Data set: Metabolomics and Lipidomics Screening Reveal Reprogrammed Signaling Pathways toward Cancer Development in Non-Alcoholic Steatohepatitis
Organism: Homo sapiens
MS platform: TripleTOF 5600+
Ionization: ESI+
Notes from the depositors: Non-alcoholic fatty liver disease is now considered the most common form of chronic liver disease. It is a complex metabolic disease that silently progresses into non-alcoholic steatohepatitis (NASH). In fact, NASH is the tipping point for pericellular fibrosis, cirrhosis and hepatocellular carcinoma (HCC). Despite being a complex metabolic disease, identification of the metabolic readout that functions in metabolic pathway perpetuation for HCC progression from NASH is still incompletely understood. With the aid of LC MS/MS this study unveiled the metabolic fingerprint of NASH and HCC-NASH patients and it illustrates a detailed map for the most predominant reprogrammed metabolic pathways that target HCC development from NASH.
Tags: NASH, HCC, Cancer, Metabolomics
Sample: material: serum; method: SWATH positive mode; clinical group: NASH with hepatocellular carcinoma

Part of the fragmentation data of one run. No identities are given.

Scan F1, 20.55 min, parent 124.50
Product m/z	rel_int
58.066	28
59.050	71
59.073	17
65.040	44
72.082	30
73.067	39
79.054	17
92.052	15
93.060	24
108.082	33
118.087	100
120.084	17
121.030	43
122.096	21

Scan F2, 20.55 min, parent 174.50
Product m/z	rel_int
73.064	19
102.090	15
117.059	15
135.098	19
149.024	44
150.026	17
157.083	15
158.097	13
158.155	100
159.156	17
161.097	16
162.118	20
163.130	18
170.096	15

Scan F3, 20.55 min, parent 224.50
Product m/z	rel_int
57.071	15
105.071	16
121.029	15
145.101	20
149.023	100
150.024	16
159.065	24
203.149	15
205.157	74
207.168	17
217.105	17
219.174	17
220.181	29
221.156	15

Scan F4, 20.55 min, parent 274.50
Product m/z	rel_int
57.069	4
95.085	2
121.028	4
135.116	3
149.023	100
149.131	3
150.025	22
205.087	8
219.211	6
237.221	6
256.299	5
263.233	3
269.248	6
270.279	5

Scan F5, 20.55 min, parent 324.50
Product m/z	rel_int
69.070	37
121.102	31
147.082	28
151.099	34
219.213	38
237.224	36
269.250	100
281.254	35
301.147	44
304.302	42
309.243	43
317.118	59
319.299	79
321.238	29

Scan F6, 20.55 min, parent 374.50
Product m/z	rel_int
129.019	37
133.089	22
149.024	100
185.082	34
195.123	20
201.150	18
259.160	25
267.002	27
333.286	36
360.362	98
361.368	28
363.309	30
367.252	30
368.320	21

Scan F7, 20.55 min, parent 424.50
Product m/z	rel_int
129.017	79
139.002	46
157.012	44
185.081	100
186.084	18
213.075	24
217.034	29
259.154	51
273.096	28
329.159	44
361.223	27
389.342	33
403.233	25
407.343	26

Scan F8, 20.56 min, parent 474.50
Product m/z	rel_int
105.069	61
281.248	59
403.359	61
415.338	51
429.335	55
431.350	61
433.356	40
445.120	40
447.344	64
449.361	59
451.363	100
465.356	77
467.372	89
468.388	91

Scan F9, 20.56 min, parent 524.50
Product m/z	rel_int
105.068	40
249.111	27
281.051	29
369.169	24
489.226	100
490.231	48
495.387	20
501.390	22
503.314	43
505.328	47
506.334	18
507.361	51
508.368	25
512.412	33

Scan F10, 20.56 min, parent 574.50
Product m/z	rel_int
279.232	46
539.424	27
550.631	57
551.632	28
556.444	58
557.369	61
557.449	48
558.376	37
559.471	100
560.476	30
561.486	45
562.318	32
563.377	36
571.339	34

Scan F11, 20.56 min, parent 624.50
Product m/z	rel_int
355.069	64
601.472	28
605.437	27
610.183	100
611.180	68
612.181	50
613.181	24
613.420	31
614.484	31
615.439	52
616.441	34
617.449	56
619.483	61
621.398	52

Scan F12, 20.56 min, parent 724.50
Product m/z	rel_int
184.072	27
654.417	9
702.544	13
703.556	11
708.482	9
711.482	45
712.482	23
713.493	58
714.531	100
715.339	9
715.532	47
716.526	21
719.506	10
722.513	15

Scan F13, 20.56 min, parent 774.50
Product m/z	rel_int
184.072	62
713.488	46
752.514	40
753.466	52
757.489	41
758.228	69
759.229	59
760.222	61
760.551	78
761.572	38
766.526	47
767.497	100
768.485	52
772.501	35

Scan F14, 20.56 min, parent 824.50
Product m/z	rel_int
184.076	18
425.218	55
426.225	12
441.192	100
442.195	25
800.586	15
802.595	14
803.392	15
803.604	13
805.555	13
810.548	13
811.529	20
817.626	17
821.539	20

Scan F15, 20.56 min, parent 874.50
Product m/z	rel_int
441.195	30
454.213	32
599.503	99
603.544	44
604.541	34
627.548	54
851.447	46
854.528	40
855.542	100
856.550	38
857.580	42
859.546	30
867.526	28
868.451	40

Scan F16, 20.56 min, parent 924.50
Product m/z	rel_int
527.187	100
528.192	26
541.372	18
627.541	37
887.570	20
901.522	23
902.520	16
904.603	26
906.550	20
909.563	23
910.489	20
915.495	20
916.324	17
922.655	21

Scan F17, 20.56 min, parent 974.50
Product m/z	rel_int
489.227	87
506.255	91
507.370	54
713.493	59
950.617	56
951.537	97
956.482	56
957.445	75
958.180	68
963.567	100
966.679	81
967.691	84
970.424	69
971.489	63

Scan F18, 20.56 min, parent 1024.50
Product m/z	rel_int
527.185	100
528.186	57
545.333	65
1000.612	58
1001.598	53
1003.764	72
1005.475	51
1007.619	58
1010.837	60
1011.701	98
1012.692	77
1013.289	51
1016.112	49
1022.646	51

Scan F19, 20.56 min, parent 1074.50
Product m/z	rel_int
1050.796	38
1052.626	62
1055.854	38
1056.307	38
1059.522	43
1061.581	43
1062.737	39
1063.466	43
1064.176	39
1066.671	46
1067.642	75
1068.645	100
1070.562	34
1071.801	34

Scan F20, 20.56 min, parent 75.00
Product m/z	rel_int
51.025	5
53.002	17
53.041	3
55.055	7
58.030	5
59.050	100
60.051	5
60.081	5
61.032	9
65.040	4
68.053	3
69.045	18
70.064	5
73.065	5

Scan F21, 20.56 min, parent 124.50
Product m/z	rel_int
55.054	15
58.065	58
59.050	97
59.072	16
65.039	38
72.082	23
73.067	43
77.039	22
91.053	16
93.059	21
108.081	38
118.088	100
121.031	45
122.096	47

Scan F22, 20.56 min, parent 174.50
Product m/z	rel_int
55.054	12
73.066	17
91.055	12
93.063	15
102.091	14
107.048	13
135.044	16
135.101	16
149.023	53
158.097	20
158.155	100
159.158	14
163.040	11
170.096	15

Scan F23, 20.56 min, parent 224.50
Product m/z	rel_int
57.069	15
91.053	21
145.101	14
149.023	100
155.070	14
159.066	17
177.054	16
203.145	15
205.160	99
206.163	20
207.162	23
217.112	16
219.175	29
220.181	28

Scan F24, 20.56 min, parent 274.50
Product m/z	rel_int
57.069	3
69.069	3
81.069	2
121.028	3
135.116	3
149.022	100
150.025	24
205.086	6
219.209	4
237.220	4
256.298	6
263.234	3
269.244	5
270.280	4

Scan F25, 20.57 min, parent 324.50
Product m/z	rel_int
57.070	45
112.895	45
133.096	55
139.004	38
147.081	56
219.209	40
237.221	35
269.250	71
301.142	40
304.303	85
309.242	60
317.121	48
319.290	100
320.306	50

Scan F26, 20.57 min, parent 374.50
Product m/z	rel_int
129.018	27
129.053	22
149.022	94
201.151	22
259.155	24
327.252	20
333.299	25
351.237	23
357.246	28
360.360	100
361.358	24
363.308	61
367.247	37
371.258	27

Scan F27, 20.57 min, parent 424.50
Product m/z	rel_int
129.017	74
139.002	41
157.012	41
185.080	100
213.076	23
217.034	27
259.154	46
273.096	30
329.159	45
361.221	24
389.340	61
390.345	21
403.233	28
407.341	41

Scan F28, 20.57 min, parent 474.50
Product m/z	rel_int
105.068	59
281.248	52
403.358	65
405.336	43
415.346	53
429.337	49
431.350	53
433.355	43
447.346	63
449.361	55
451.363	82
465.357	100
467.375	92
468.386	95

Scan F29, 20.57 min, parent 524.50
Product m/z	rel_int
105.070	37
249.112	28
281.051	33
369.172	26
489.228	100
490.231	43
495.389	22
501.394	32
503.317	60
505.332	62
506.334	22
507.364	70
508.368	29
512.416	32

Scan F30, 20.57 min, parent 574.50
Product m/z	rel_int
279.233	42
539.420	31
550.628	67
551.628	32
556.445	53
557.371	65
557.447	39
558.376	30
559.390	33
559.475	100
560.477	39
561.483	49
562.339	38
567.336	33
